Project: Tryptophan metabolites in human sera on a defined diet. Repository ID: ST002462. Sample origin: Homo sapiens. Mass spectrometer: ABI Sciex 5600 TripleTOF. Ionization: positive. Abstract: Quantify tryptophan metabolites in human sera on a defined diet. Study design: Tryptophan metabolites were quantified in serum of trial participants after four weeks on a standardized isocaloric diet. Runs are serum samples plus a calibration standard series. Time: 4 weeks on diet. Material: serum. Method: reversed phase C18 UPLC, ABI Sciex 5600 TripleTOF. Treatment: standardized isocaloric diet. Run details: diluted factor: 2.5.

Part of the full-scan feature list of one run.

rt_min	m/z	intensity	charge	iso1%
16.87	123.091	4.6e1	-	-
16.91	207.195	4.9e2	-	-
16.91	343.302	4.7e2	1	30
16.91	135.128	3.9e2	-	-
16.91	199.153	3.5e2	-	-
16.91	163.127	3.0e2	-	-
16.91	225.207	2.8e2	-	-
16.91	236.191	2.7e2	-	-
16.91	475.526	2.6e2	-	-
16.91	153.142	2.3e2	-	-
16.91	181.139	2.3e2	-	-
16.91	284.325	2.3e2	-	-
16.91	357.838	2.0e2	-	-
16.91	330.811	1.4e2	-	-
16.91	241.277	1.1e2	-	-
16.91	326.416	9.3e1	-	-
16.91	179.124	5.5e1	-	-
16.94	229.239	4.6e2	-	-
16.94	189.182	2.1e2	-	-
16.94	299.291	2.1e2	-	-
16.94	317.303	1.4e2	-	-
16.94	359.335	9.0e1	-	-
16.94	384.817	6.2e1	-	-
16.94	155.120	4.9e1	-	-
16.94	419.796	4.8e1	-	-
16.98	367.230	1.5e2	-	-
16.98	377.385	1.2e2	-	-
16.98	463.382	1.0e2	-	-
16.98	241.202	8.3e1	-	-
16.98	409.420	8.0e1	-	-
16.98	301.171	6.7e1	-	-
16.98	255.224	6.6e1	-	-
16.98	114.145	6.4e1	-	-
16.98	336.166	4.7e1	-	-
17.02	365.341	2.7e2	-	-
17.02	125.104	6.3e1	-	-
17.02	253.242	5.9e1	-	-
17.10	400.374	4.0e2	-	-
17.10	429.289	2.8e2	1	31
17.10	195.121	1.6e2	-	-
17.10	223.193	1.2e2	-	-
17.10	405.416	7.6e1	-	-
17.10	344.324	7.5e1	-	-
17.10	51.013	6.2e1	-	-
17.10	185.133	6.1e1	-	-
17.10	121.038	5.9e1	-	-
17.10	445.419	5.4e1	-	-
17.14	309.312	3.6e2	-	-
17.14	167.050	3.5e2	-	-
17.14	437.401	2.5e2	-	-
17.14	405.377	2.3e2	-	-
17.14	412.006	2.1e2	-	-
17.14	465.408	1.2e2	-	-
17.14	332.151	9.3e1	-	-
17.14	493.444	8.2e1	-	-
17.14	377.368	6.0e1	-	-
17.14	453.409	6.0e1	-	-
17.17	291.299	2.8e2	-	-
17.17	317.143	1.7e2	-	-
17.17	396.872	1.1e2	-	-
17.17	407.794	9.3e1	-	-
17.17	279.123	9.2e1	-	-
17.17	417.332	8.5e1	-	-
17.17	481.310	7.4e1	-	-
17.17	227.224	5.7e1	-	-
17.17	273.196	5.5e1	-	-
17.17	193.177	4.8e1	-	-
17.17	88.118	4.7e1	-	-
17.21	487.421	1.8e2	-	-
17.21	396.372	1.2e2	-	-
17.21	463.343	8.9e1	-	-
17.21	423.390	5.8e1	-	-
17.25	305.189	2.3e2	-	-
17.25	313.308	1.2e2	-	-
17.25	241.277	1.2e2	-	-
17.25	143.972	7.8e1	-	-
17.29	217.126	6.1e2	-	-
17.29	300.175	5.5e2	-	-
17.29	423.818	4.6e2	-	-
17.29	487.404	4.3e2	-	-
17.29	393.255	4.2e2	-	-
17.29	337.204	4.1e2	-	-
17.29	479.389	4.0e2	-	-
17.29	351.288	3.8e2	-	-
17.29	429.419	3.6e2	-	-
17.29	431.401	3.4e2	-	-
17.29	136.072	3.4e2	-	-
17.29	419.361	3.4e2	-	-
17.29	173.095	3.3e2	-	-
17.29	284.147	3.3e2	-	-
17.29	416.330	3.2e2	-	-
17.29	319.229	3.1e2	-	-
17.29	378.372	3.0e2	-	-
17.29	417.419	2.8e2	-	-
17.29	226.201	2.6e2	-	-
17.29	98.968	2.6e2	-	-
17.29	115.975	2.5e2	-	-
17.29	430.426	2.4e2	-	-
17.29	213.127	2.4e2	-	-
17.29	219.195	2.1e2	-	-
17.29	150.040	2.1e2	-	-
17.29	363.341	2.0e2	-	-
17.29	437.394	2.0e2	-	-
17.29	239.260	1.9e2	-	-
17.29	310.315	1.9e2	-	-
17.29	100.964	1.7e2	-	-
17.29	295.182	1.7e2	-	-
17.29	407.397	1.6e2	-	-
17.29	194.137	1.3e2	-	-
17.29	297.272	1.3e2	-	-
17.29	220.203	1.3e2	-	-
17.29	242.309	1.2e2	-	-
17.29	74.065	5.0e1	-	-
17.29	125.117	4.3e1	-	-
17.33	487.456	1.7e2	-	-
17.33	283.138	1.6e2	-	-
17.33	293.315	9.0e1	-	-
17.33	377.342	7.5e1	-	-
17.37	367.340	1.2e2	-	-
17.37	450.413	9.6e1	-	-
17.37	475.435	8.4e1	-	-
17.40	461.376	2.0e2	-	-
17.40	298.342	1.6e2	-	-
17.40	427.300	1.6e2	-	-
17.40	405.876	1.0e2	-	-
17.44	428.298	1.2e2	-	-
17.44	359.336	9.5e1	-	-
17.48	160.633	5.8e2	2	22
17.48	226.240	2.3e2	-	-
17.48	212.222	1.9e2	-	-
17.48	184.188	1.1e2	-	-
17.48	121.111	1.0e2	-	-
17.52	198.202	5.4e2	-	-
17.52	301.286	3.9e2	-	-
17.52	135.128	3.8e2	-	-
17.52	240.255	3.6e2	-	-
17.52	423.816	3.6e2	-	-
17.52	149.145	3.6e2	-	-
17.52	156.150	3.4e2	-	-
17.52	95.092	3.1e2	-	-
17.52	123.126	2.8e2	-	-
17.52	111.124	2.8e2	-	-
17.52	410.814	2.8e2	-	-
17.52	427.294	2.6e2	-	-
17.52	163.164	2.3e2	-	-
17.52	277.244	2.0e2	-	-
17.52	97.108	1.9e2	-	-
17.52	199.188	1.8e2	-	-
17.52	142.136	1.8e2	-	-
17.52	109.109	1.6e2	-	-
17.52	328.296	1.6e2	-	-
17.52	137.144	1.4e2	-	-
17.52	315.210	1.0e2	-	-
17.52	177.180	7.8e1	-	-
17.52	84.003	5.4e1	-	-
17.56	219.232	5.5e2	-	-
17.56	449.412	2.1e2	-	-
17.56	401.384	2.0e2	-	-
17.56	495.387	1.6e2	-	-
17.56	351.285	9.4e1	-	-
17.60	467.427	4.0e2	-	-
17.60	489.410	3.0e2	-	-
17.60	394.338	2.0e2	-	-
17.60	311.328	1.8e2	-	-
17.60	392.383	1.6e2	-	-
17.60	450.416	1.1e2	-	-
17.60	383.335	9.4e1	-	-
17.60	367.379	9.2e1	-	-
17.60	477.444	8.4e1	-	-
17.60	303.251	7.4e1	-	-
17.60	275.193	5.0e1	-	-
17.63	349.222	1.2e2	-	-
17.63	416.320	1.2e2	-	-
17.63	393.372	9.1e1	-	-
17.63	424.321	8.8e1	-	-
17.63	261.156	8.6e1	-	-
17.63	179.160	7.1e1	-	-
17.63	407.894	6.8e1	-	-
17.63	419.395	6.5e1	-	-
17.63	280.194	6.1e1	-	-
17.67	319.228	2.2e2	-	-
17.67	433.381	2.0e2	-	-
17.67	412.321	1.9e2	-	-
17.67	487.415	1.9e2	-	-
17.67	391.821	1.6e2	-	-
17.67	385.878	1.4e2	-	-
17.67	408.297	1.3e2	-	-
17.67	435.396	1.1e2	-	-
17.67	365.307	1.1e2	-	-
17.67	416.825	1.0e2	-	-
17.67	263.264	1.0e2	-	-
17.67	384.788	9.2e1	-	-
17.67	415.401	8.7e1	-	-
17.67	355.111	7.6e1	-	-
17.67	475.393	7.0e1	-	-
17.67	406.793	6.8e1	-	-
17.67	480.392	6.8e1	-	-
17.67	445.418	6.5e1	-	-
17.67	351.219	5.0e1	-	-
17.67	357.839	4.6e1	-	-
17.71	313.307	2.7e2	-	-
17.71	186.075	2.4e2	-	-
17.71	331.320	1.7e2	-	-
17.71	219.196	1.1e2	-	-
17.71	143.972	6.8e1	-	-
17.71	150.041	4.2e1	-	-
17.71	403.825	3.5e1	-	-
17.75	473.397	1.6e2	-	-
17.75	385.350	8.3e1	-	-
17.75	403.360	7.9e1	-	-
17.75	420.367	6.7e1	-	-
17.75	297.275	5.6e1	-	-
17.79	160.632	1.4e2	-	-
17.79	395.369	1.1e2	-	-
17.79	54.036	7.8e1	-	-
17.79	158.977	4.7e1	-	-
17.83	304.294	5.6e2	-	-
17.83	226.241	1.0e2	-	-
17.83	405.335	8.4e1	-	-
17.83	240.260	7.6e1	-	-
17.83	187.079	5.8e1	-	-
17.83	215.147	4.2e1	-	-
17.86	354.375	2.3e2	-	-
17.86	376.361	2.1e2	-	-
17.86	344.328	2.1e2	-	-
17.86	377.365	1.2e2	-	-
17.86	397.884	8.8e1	-	-
17.86	92.044	6.7e1	-	-
17.86	277.246	6.3e1	-	-
17.86	426.371	5.3e1	-	-
17.86	96.968	5.1e1	-	-
17.90	247.268	4.6e2	-	-
17.90	281.419	3.9e2	-	-
17.90	405.380	1.3e2	-	-
17.90	421.381	1.2e2	-	-
17.90	363.320	1.0e2	-	-
17.90	416.327	8.1e1	-	-
17.90	425.334	7.7e1	-	-
17.90	463.389	7.5e1	-	-
17.90	336.166	7.3e1	-	-
17.90	402.312	7.0e1	-	-
17.90	363.349	5.1e1	-	-
17.94	250.204	1.1e2	-	-
17.94	350.290	8.5e1	-	-
17.94	300.175	7.7e1	-	-
17.94	295.184	5.9e1	-	-
17.94	207.197	5.8e1	-	-
17.94	149.146	4.6e1	-	-
17.98	481.366	2.5e2	-	-
17.98	430.421	1.4e2	-	-
17.98	453.406	6.6e1	-	-
17.98	468.433	6.4e1	-	-
17.98	321.271	5.7e1	-	-
18.02	221.175	2.6e2	-	-
18.02	343.235	1.4e2	-	-
18.02	447.432	1.3e2	-	-
18.02	369.342	1.3e2	-	-
18.02	350.252	1.2e2	-	-
18.02	361.205	1.0e2	-	-
18.02	223.191	9.6e1	-	-
18.02	392.381	8.9e1	-	-
18.02	126.971	8.7e1	-	-
18.02	327.114	7.9e1	-	-
18.02	193.142	6.2e1	-	-
18.02	383.367	6.0e1	-	-
18.02	90.514	5.9e1	-	-
18.02	151.163	5.2e1	-	-
18.02	209.173	4.6e1	-	-
18.06	457.403	3.3e2	1	26
18.06	435.406	1.8e2	-	-
18.06	496.393	9.1e1	-	-
18.06	366.410	6.2e1	-	-
18.06	492.429	2.7e1	-	-
18.09	475.435	1.3e2	-	-
18.09	188.073	8.5e1	-	-
18.09	149.107	5.5e1	-	-
18.09	115.974	4.4e1	-	-
18.13	264.296	2.9e2	-	-
18.13	390.817	1.6e2	-	-
18.13	279.261	1.6e2	-	-
18.13	394.372	1.6e2	-	-
18.13	356.833	1.3e2	-	-
18.13	407.794	1.3e2	-	-
18.13	214.201	1.2e2	-	-
18.13	327.238	8.6e1	-	-
18.13	433.419	6.7e1	-	-
18.13	322.299	6.3e1	-	-
18.13	268.129	6.0e1	-	-
18.13	213.167	5.2e1	-	-
18.13	306.197	4.4e1	-	-
18.17	371.307	4.6e2	2	42
18.17	338.378	1.8e2	1	33
18.17	380.294	1.5e2	-	-
18.17	479.448	1.2e2	-	-
18.17	283.204	1.1e2	-	-
18.17	401.315	1.1e2	-	-
18.17	273.196	8.6e1	-	-
18.17	342.738	7.9e1	-	-
18.17	381.297	7.3e1	-	-
18.17	185.095	6.8e1	-	-
18.17	364.321	6.3e1	-	-
18.17	417.342	6.1e1	-	-
18.17	400.383	5.7e1	-	-
18.17	194.138	5.3e1	-	-
18.17	239.113	4.6e1	-	-
18.17	251.225	3.7e1	-	-
18.21	461.376	6.7e1	-	-
18.21	429.317	6.4e1	-	-
18.25	308.326	3.2e2	-	-
18.25	413.370	1.7e2	-	-
18.25	315.211	6.4e1	-	-
18.25	427.339	5.3e1	-	-
18.25	383.830	4.5e1	-	-
18.29	433.413	8.0e1	-	-
18.29	367.340	8.0e1	-	-
18.29	179.124	7.3e1	-	-
18.29	221.137	4.8e1	-	-
18.32	352.330	1.7e2	2	48
18.32	299.290	1.4e2	-	-
18.32	181.103	5.5e1	-	-
18.32	416.322	5.0e1	-	-
18.32	185.133	4.7e1	-	-
18.36	324.361	2.4e2	1	23
18.36	400.812	1.5e2	-	-
18.36	342.240	1.1e2	-	-
18.36	373.315	9.0e1	-	-
18.36	420.371	8.4e1	-	-
18.36	381.411	7.7e1	-	-
18.36	321.243	7.3e1	-	-
18.36	249.206	5.3e1	-	-
18.36	429.292	4.5e1	-	-
18.40	270.308	6.3e2	1	17
18.40	226.208	1.0e2	-	-
18.40	378.367	9.2e1	-	-
18.40	125.105	8.0e1	-	-
18.40	383.341	7.8e1	-	-
18.40	357.185	6.0e1	-	-
18.40	129.065	4.2e1	-	-
18.40	111.090	3.5e1	-	-
18.44	303.259	2.8e2	-	-
18.44	199.189	2.4e2	-	-
18.44	125.143	2.3e2	-	-
18.44	157.137	1.7e2	-	-
18.44	221.248	1.7e2	-	-
18.44	393.246	1.6e2	-	-
18.44	339.326	1.5e2	-	-
18.44	301.175	8.4e1	-	-
18.44	239.225	8.1e1	-	-
18.44	313.306	7.9e1	-	-
18.44	458.407	6.5e1	-	-
18.44	129.102	6.4e1	-	-
18.44	341.345	6.1e1	-	-
18.48	325.248	5.6e2	1	19
18.48	337.204	5.3e2	1	23
18.48	211.190	5.2e2	1	16
18.48	197.173	4.0e2	-	-
18.48	225.208	3.8e2	-	-
18.48	179.160	3.7e2	-	-
18.48	193.177	3.6e2	-	-
18.48	207.195	3.3e2	-	-
18.48	185.172	3.1e2	-	-
18.48	183.155	2.9e2	-	-
18.48	111.126	2.8e2	-	-
18.48	165.142	2.4e2	-	-
18.48	97.109	2.4e2	-	-
18.48	139.161	2.1e2	-	-
18.48	169.139	2.0e2	-	-
18.48	167.159	1.9e2	-	-
18.48	175.165	1.8e2	-	-
18.48	189.182	1.7e2	-	-
18.48	153.177	1.7e2	-	-
18.48	163.163	1.6e2	-	-
18.48	153.141	1.5e2	-	-
18.48	161.148	1.4e2	-	-
18.48	149.146	1.2e2	-	-
18.48	147.129	1.2e2	-	-
18.48	143.119	1.1e2	-	-
18.48	151.125	1.1e2	-	-
18.48	179.197	1.1e2	-	-
18.48	135.128	1.1e2	-	-
18.48	155.121	1.0e2	-	-
18.48	358.340	9.9e1	-	-
18.48	221.212	9.0e1	-	-
18.48	123.126	9.0e1	-	-
18.48	445.366	8.0e1	-	-
18.48	83.091	7.9e1	-	-
18.48	401.378	7.9e1	-	-
18.48	81.075	7.8e1	-	-
18.48	121.111	6.6e1	-	-
18.48	163.127	4.6e1	-	-
18.52	448.437	7.8e1	-	-
18.55	366.414	1.5e2	1	39
18.55	387.231	6.4e1	-	-
18.55	227.156	3.8e1	-	-
18.59	282.309	6.0e2	1	21
18.59	264.296	3.2e2	-	-
18.59	305.190	2.7e2	-	-
18.59	469.420	2.5e2	-	-
18.59	322.296	2.3e2	-	-
18.59	261.177	2.0e2	-	-
